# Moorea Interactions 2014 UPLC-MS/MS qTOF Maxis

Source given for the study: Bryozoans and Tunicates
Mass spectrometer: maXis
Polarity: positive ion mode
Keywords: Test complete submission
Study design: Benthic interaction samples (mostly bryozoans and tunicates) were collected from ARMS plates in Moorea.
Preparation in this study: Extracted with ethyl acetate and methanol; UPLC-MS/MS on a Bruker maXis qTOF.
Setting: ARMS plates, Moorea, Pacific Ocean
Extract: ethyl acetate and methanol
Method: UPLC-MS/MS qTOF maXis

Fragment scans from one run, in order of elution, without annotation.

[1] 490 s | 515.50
moz = [49.29,83.02,135.86,164.86,166.80,176.89,178.57,188.86,192.78,194.75,201.80,212.90,219.78,247.25,247.74,266.70,266.72,288.66,290.61,343.63,373.45,376.65,403.56,415.68,418.60,426.57,455.58,456.58,456.61,458.58,459.61,512.50,513.84,515.50,515.56,515.79]
I = [39,37,36,36,35,45,48,61,49,40,50,38,48,39,45,46,35,39,50,100,40,38,35,43,34,33,39,37,48,33,39,37,41,81,47,40]

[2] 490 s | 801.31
moz = [57.68,65.38,79.28,107.91,173.81,180.84,183.78,184.80,196.81,207.67,226.58,274.68,276.73,281.61,293.85,303.76,318.68,324.53,337.76,348.14,366.73,367.74,400.18,415.59,435.59,447.57,501.32,509.51,522.32,548.46,590.64,669.47,740.38,796.41,799.36,801.11]
I = [25,13,16,13,13,15,100,17,19,40,14,14,15,17,16,14,14,17,30,13,72,21,15,16,16,16,17,14,14,16,21,22,14,15,17,15]

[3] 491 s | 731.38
moz = [54.35,95.93,108.93,134.90,138.11,146.75,152.93,167.81,183.78,192.88,242.71,242.79,256.70,274.84,292.83,338.75,338.78,340.77,356.07,366.73,369.66,387.50,391.67,391.72,423.11,430.67,515.42,587.60,588.60,588.65,594.13,611.56,727.43,729.32,731.35,731.39]
I = [11,9,9,9,12,9,9,10,100,11,14,14,9,12,9,24,11,10,9,17,10,10,14,9,9,11,9,10,10,12,9,9,10,9,13,11]

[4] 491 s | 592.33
moz = [175.31,178.77,180.80,183.71,188.83,208.80,218.74,234.75,262.70,264.60,276.70,280.68,280.72,306.79,311.66,315.73,322.36,326.13,331.70,336.64,368.58,368.69,380.11,393.60,474.53,479.36,508.36,510.83,549.53,589.32,589.42,590.32,590.42,590.51,590.60,592.32]
I = [31,30,26,28,33,44,25,26,29,25,28,36,29,27,31,26,33,28,26,30,39,26,33,30,37,31,26,32,29,35,100,26,63,28,31,60]

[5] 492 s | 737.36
moz = [120.66,129.09,145.78,161.77,163.75,168.81,183.78,186.84,215.61,223.89,257.11,284.74,305.79,324.75,352.66,362.70,364.71,366.55,376.73,380.69,381.70,414.62,417.13,471.51,483.48,500.04,585.55,595.55,599.60,632.30,671.36,683.63,694.39,695.38,733.36,737.37]
I = [15,13,21,16,55,16,100,16,14,14,15,14,19,16,16,14,14,15,18,31,37,14,20,17,14,21,16,23,14,14,15,15,17,19,15,24]

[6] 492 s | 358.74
moz = [77.06,93.53,94.93,105.80,108.93,146.78,148.67,148.79,148.89,149.11,156.76,174.80,182.74,192.77,192.88,195.34,231.71,233.58,234.78,278.77,282.46,294.73,314.72,318.59,340.75,341.66]
I = [28,25,42,51,66,35,55,47,16,47,6,37,24,36,57,19,66,32,26,37,18,100,39,61,22,21]

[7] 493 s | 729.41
moz = [71.06,96.41,96.91,116.13,134.79,134.90,155.80,167.81,183.78,184.78,193.40,236.59,250.84,258.76,300.73,306.80,312.87,331.52,337.49,338.75,339.76,363.67,370.63,391.67,392.66,418.62,439.59,448.64,451.35,472.76,522.59,588.59,590.43,600.57,668.45,727.33]
I = [17,19,16,17,16,14,16,14,100,17,14,17,14,15,14,14,18,13,14,66,27,13,14,15,14,15,13,14,15,14,13,15,17,17,15,14]

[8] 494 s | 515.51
moz = [53.59,107.88,113.07,161.37,161.86,172.74,188.68,192.81,194.74,202.80,214.10,220.78,229.75,247.35,247.73,248.73,250.52,264.10,266.71,267.71,268.73,343.64,343.66,358.64,358.67,370.63,378.57,380.69,388.63,404.57,439.61,452.58,455.58,505.58,513.57,515.50]
I = [22,24,29,28,21,31,28,21,24,55,23,22,52,30,76,44,23,22,24,30,26,24,23,25,30,26,27,26,28,35,25,24,66,22,29,100]

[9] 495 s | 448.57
moz = [66.60,75.02,82.68,86.62,91.63,108.67,120.88,170.79,180.71,202.78,210.62,222.55,230.75,232.28,265.57,276.69,276.77,294.81,302.55,312.71,320.34,325.71,330.69,332.67,336.32,338.63,339.72,347.70,367.62,371.66,378.45,380.68,446.42,446.57,446.64,448.49]
I = [31,32,29,35,46,43,34,34,32,28,39,34,35,41,34,35,32,29,27,37,43,32,29,34,40,39,25,20,31,34,47,20,25,100,28,39]

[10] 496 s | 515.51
moz = [55.15,103.94,118.70,120.78,130.89,134.90,193.68,200.87,201.80,202.81,212.77,219.78,247.73,248.73,255.36,255.85,256.84,265.72,266.73,276.23,283.85,316.68,321.51,322.69,342.63,343.64,343.68,398.60,399.67,403.56,404.56,453.50,455.58,456.58,460.54,515.51]
I = [9,10,12,9,13,10,10,10,26,18,12,19,60,18,9,14,15,59,11,12,9,9,11,9,11,14,10,13,10,25,16,10,47,19,10,100]

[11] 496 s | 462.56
moz = [122.84,127.90,130.80,136.83,157.86,160.84,172.82,174.69,176.25,178.79,182.83,224.69,231.77,233.71,236.73,249.74,272.73,277.71,280.58,295.24,295.64,300.68,308.70,350.61,355.63,358.67,390.53,414.52,414.69,459.69,460.50,460.63,460.67,462.28,462.57,462.60]
I = [31,35,32,43,38,31,33,40,43,42,32,32,36,36,33,96,42,42,37,46,35,34,40,52,31,47,34,44,41,36,38,100,33,38,58,49]

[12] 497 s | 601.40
moz = [73.04,108.93,124.90,132.89,154.87,156.86,157.86,158.86,174.87,178.75,194.81,197.82,199.15,200.81,208.79,232.78,254.59,264.78,273.71,288.19,291.69,292.69,299.80,300.74,304.21,306.72,322.73,334.60,347.66,369.62,376.59,507.40,541.49,542.48,598.61,601.40]
I = [19,17,18,19,23,17,20,19,19,17,19,17,16,16,20,17,20,19,28,17,56,25,17,33,17,20,19,20,17,17,17,16,47,24,22,100]
